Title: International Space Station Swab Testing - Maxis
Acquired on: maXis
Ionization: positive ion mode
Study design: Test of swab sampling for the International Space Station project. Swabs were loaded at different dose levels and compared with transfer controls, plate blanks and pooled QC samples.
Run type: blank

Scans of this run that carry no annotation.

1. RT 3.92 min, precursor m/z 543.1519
strong (>30%): 333.063
medium (5-30%): 233.079 334.064 335.061 337.104

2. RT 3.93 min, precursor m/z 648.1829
strong (>30%): 333.063 337.104
medium (5-30%): 334.066 335.062 338.108

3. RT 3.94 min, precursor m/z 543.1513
strong (>30%): 333.062 337.105
medium (5-30%): 233.077 334.071 338.109 385.049

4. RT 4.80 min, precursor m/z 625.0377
strong (>30%): 622.028
medium (5-30%): 540.006 623.032
weak (<5%): 477.989

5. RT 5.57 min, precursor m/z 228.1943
strong (>30%): 158.048 176.059 209.099 217.112
medium (5-30%): 81.073 84.958 112.991 140.038 149.013 177.090 183.085 192.092 194.069 199.042 200.060 202.087 208.107 211.081 217.051 218.075

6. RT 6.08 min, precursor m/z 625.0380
strong (>30%): 622.029
medium (5-30%): 540.006 623.032
weak (<5%): 477.990

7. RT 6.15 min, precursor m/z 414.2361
strong (>30%): 396.226 414.237
medium (5-30%): 397.225

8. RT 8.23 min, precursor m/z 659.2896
strong (>30%): 659.288
weak (<5%): 337.102

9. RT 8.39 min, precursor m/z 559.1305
strong (>30%): 559.130
medium (5-30%): 223.066 225.058 299.061 301.062 357.068
weak (<5%): 91.056 224.060 226.063 227.040 281.048 283.051 285.011 287.005 300.061 337.108

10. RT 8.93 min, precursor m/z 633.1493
strong (>30%): 633.148
medium (5-30%): 223.062 299.060 300.065 301.062 356.071 357.066
weak (<5%): 73.049 80.950 184.883 224.065 225.056 268.990 283.044 286.008 286.999 355.072 358.066 361.028 371.097 373.090 374.093

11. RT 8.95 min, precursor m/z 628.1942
strong (>30%): 223.064 285.009 299.060 355.070 356.071 359.028
medium (5-30%): 224.064 225.044 226.043 267.001 281.052 297.083 300.059 301.064 341.020 357.068 360.031 361.028 371.100 372.100 373.095 429.087

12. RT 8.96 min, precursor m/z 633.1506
strong (>30%): 633.150
medium (5-30%): 223.065 225.057 355.071 356.073 357.068
weak (<5%): 224.063 226.043 267.004 268.993 282.052 285.010 286.010 287.007 299.062 300.059 301.060 358.069 361.024 373.097 374.095 375.089
